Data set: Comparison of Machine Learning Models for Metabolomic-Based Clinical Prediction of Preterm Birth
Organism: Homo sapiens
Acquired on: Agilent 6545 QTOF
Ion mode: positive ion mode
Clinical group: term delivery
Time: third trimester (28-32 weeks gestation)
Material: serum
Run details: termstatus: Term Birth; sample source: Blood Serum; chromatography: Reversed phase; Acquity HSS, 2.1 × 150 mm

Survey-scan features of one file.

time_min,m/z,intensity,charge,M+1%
4.43,183.101,9.5e2,-,-
4.43,69.070,8.2e2,-,-
4.43,497.774,7.4e2,-,-
4.43,231.090,7.2e2,-,-
4.43,300.180,6.0e2,-,-
4.43,428.255,5.6e2,-,-
4.43,449.735,5.0e2,-,-
4.44,475.290,1.9e3,-,-
4.44,666.381,8.2e2,-,-
4.44,779.432,8.2e2,-,-
4.44,649.368,5.5e2,-,-
4.44,267.169,4.6e2,-,-
4.44,663.382,1.2e3,-,-
4.44,512.287,5.0e2,-,-
4.45,253.104,1.2e3,-,-
4.45,283.114,6.9e2,-,-
4.45,504.277,4.5e2,-,-
4.45,875.505,2.2e3,-,-
4.45,749.382,2.1e3,1,31
4.45,746.419,1.7e3,1,46
4.45,343.217,4.7e2,-,-
4.45,261.040,4.6e2,-,-
4.46,892.513,2.2e3,-,-
4.46,193.084,1.7e3,-,-
4.46,258.131,1.4e3,-,-
4.46,347.159,8.9e2,-,-
4.46,936.537,6.0e2,-,-
4.46,685.423,5.4e2,-,-
4.46,253.153,4.8e2,-,-
4.46,511.287,1.4e3,-,-
4.46,486.281,1.2e3,-,-
4.46,428.203,7.7e2,-,-
4.47,494.274,8.8e2,2,48
4.47,345.151,8.1e2,-,-
4.47,222.110,4.7e2,-,-
4.47,204.100,4.6e2,-,-
4.47,476.304,2.8e3,-,-
4.47,257.099,1.7e3,-,-
4.47,475.792,9.5e2,-,-
4.47,285.130,8.9e2,-,-
4.47,459.279,4.9e2,-,-
4.48,565.189,1.1e3,2,56
4.48,254.174,1.1e3,-,-
4.48,987.560,1.0e3,1,53
4.48,546.216,7.7e2,2,62
4.49,407.224,1.7e3,1,21
4.49,126.091,7.8e2,-,-
4.49,890.501,7.1e2,-,-
4.49,483.287,9.6e2,2,65
4.49,505.271,6.7e2,-,-
4.49,503.269,4.6e2,-,-
4.50,341.216,1.4e3,-,-
4.50,255.120,1.2e3,-,-
4.50,893.516,9.9e2,-,-
4.50,286.200,7.2e2,-,-
4.50,774.449,6.9e2,-,-
4.50,179.068,5.9e2,-,-
4.50,254.136,5.5e2,-,-
4.50,190.085,5.4e2,-,-
4.50,426.764,4.6e2,-,-
4.50,331.172,4.5e2,-,-
4.50,267.120,1.0e3,-,-
4.50,185.128,5.8e2,-,-
4.50,515.818,4.5e2,2,80
4.50,379.172,4.5e2,-,-
4.51,241.104,2.9e3,1,13
4.51,344.194,1.4e3,1,21
4.51,194.115,4.8e2,-,-
4.51,848.487,2.3e3,1,46
4.51,120.080,1.1e3,-,-
4.51,927.528,9.2e2,-,-
4.51,175.075,6.9e2,-,-
4.51,513.267,5.9e2,-,-
4.51,289.153,4.7e2,-,-
4.51,793.446,4.4e2,-,-
4.51,724.430,4.4e2,-,-
4.52,552.806,1.4e3,2,76
4.52,258.242,8.8e2,-,-
4.52,735.405,4.9e2,-,-
4.52,156.081,2.9e3,-,-
4.52,583.824,5.2e2,-,-
4.52,558.802,4.6e2,-,-
4.53,172.096,1.2e3,-,-
4.53,561.811,1.1e3,2,76
4.53,694.379,7.4e2,-,-
4.53,398.751,5.0e2,2,46
4.54,985.570,3.1e3,1,54
4.54,608.340,2.2e3,-,-
4.54,568.538,6.9e2,2,80
4.54,101.060,6.5e2,-,-
4.54,283.164,6.3e2,-,-
4.54,319.163,4.7e2,-,-
4.54,568.789,9.2e2,2,45
4.54,731.408,8.5e2,1,58
4.55,495.240,1.1e3,1,29
4.55,460.285,5.8e2,-,-
4.55,115.964,4.4e2,-,-
4.55,192.099,2.4e3,1,12
4.55,514.306,2.0e3,-,-
4.55,530.824,1.7e3,2,57
4.55,857.487,9.7e2,1,72
4.55,166.086,5.5e2,-,-
4.55,253.141,4.8e2,-,-
4.55,553.810,4.6e2,-,-
4.56,959.555,1.4e3,1,57
4.56,229.106,1.2e3,-,-
4.56,560.805,7.8e2,2,59
4.56,596.622,5.3e2,-,-
4.56,639.861,4.7e2,-,-
4.56,586.358,1.4e3,-,-
4.56,541.815,1.1e3,2,81
4.56,152.070,7.4e2,-,-
4.56,695.389,5.9e2,-,-
4.56,273.131,5.2e2,-,-
4.56,289.158,4.7e2,-,-
4.57,235.094,3.0e3,1,13
4.57,269.099,1.2e3,-,-
4.57,170.118,9.6e2,-,-
4.57,609.344,8.3e2,-,-
4.57,557.794,5.1e2,2,67
4.57,248.125,2.8e3,1,13
4.57,539.323,6.1e2,-,-
4.57,695.333,4.8e2,-,-
4.58,294.690,1.8e3,2,32
4.58,617.847,8.4e2,-,-
4.58,249.110,5.7e2,-,-
4.58,568.321,5.7e2,2,95
4.58,596.290,5.6e2,-,-
4.58,904.513,4.6e2,-,-
4.59,313.664,1.1e3,2,39
4.59,614.338,5.4e2,-,-
4.59,760.437,4.9e2,-,-
4.59,377.181,4.4e2,-,-
4.59,358.209,1.9e3,1,21
4.59,224.128,1.3e3,-,-
4.59,225.110,1.1e3,-,-
4.59,597.850,7.3e2,2,62
4.59,213.073,5.3e2,-,-
4.60,196.096,1.0e3,-,-
4.60,549.809,7.4e2,2,66
4.60,616.840,5.3e2,-,-
4.60,217.143,1.1e3,-,-
4.60,639.357,7.2e2,-,-
4.60,623.355,5.9e2,-,-
4.60,237.160,5.9e2,-,-
4.60,594.856,5.4e2,-,-
4.60,513.267,5.4e2,-,-
4.60,613.329,4.7e2,2,70
4.60,482.288,4.5e2,-,-
4.61,239.125,2.7e3,1,14
4.61,617.345,1.4e3,-,-
4.61,520.331,1.2e3,1,30
4.61,931.546,9.0e2,-,-
4.61,605.342,7.4e2,2,58
4.61,969.554,4.8e2,-,-
4.61,347.166,1.6e3,-,-
4.61,212.071,1.2e3,-,-
4.61,481.276,1.1e3,-,-
4.61,273.129,8.9e2,-,-
4.62,402.235,2.7e3,1,19
4.62,199.131,2.0e3,-,-
4.62,608.842,9.0e2,-,-
4.62,413.227,5.9e2,-,-
4.62,251.174,5.9e2,-,-
4.62,673.883,4.3e2,-,-
4.62,209.078,2.7e3,-,-
4.62,672.376,6.3e2,-,-
4.62,313.152,5.6e2,-,-
4.63,239.088,1.8e3,-,-
4.63,663.875,1.4e3,1,45
4.63,193.084,1.2e3,-,-
4.63,586.859,1.1e3,2,44
4.63,968.554,7.8e2,-,-
4.63,117.549,5.6e2,-,-
4.63,150.089,4.8e2,-,-
4.63,454.284,4.8e2,-,-
4.63,211.144,1.9e3,-,-
4.63,777.449,7.6e2,-,-
4.63,615.346,5.9e2,2,65
4.63,537.832,4.6e2,2,67
4.64,842.476,7.6e2,-,-
4.64,128.107,5.8e2,-,-
4.64,465.281,5.3e2,-,-
4.64,191.068,4.7e2,-,-
4.65,672.879,1.2e3,2,79
4.65,225.073,1.0e3,-,-
4.65,527.316,6.6e2,-,-
4.65,664.377,1.4e3,-,-
4.65,271.114,9.6e2,-,-
4.65,451.250,8.3e2,-,-
4.65,616.340,7.9e2,-,-
4.65,805.450,6.5e2,-,-
4.65,221.078,6.5e2,-,-
4.65,475.324,6.2e2,-,-
4.65,139.075,6.0e2,-,-
4.65,476.268,5.8e2,2,65
4.65,660.876,5.5e2,-,-
4.65,129.090,5.2e2,-,-
4.65,509.819,5.1e2,-,-
4.65,544.344,4.4e2,-,-
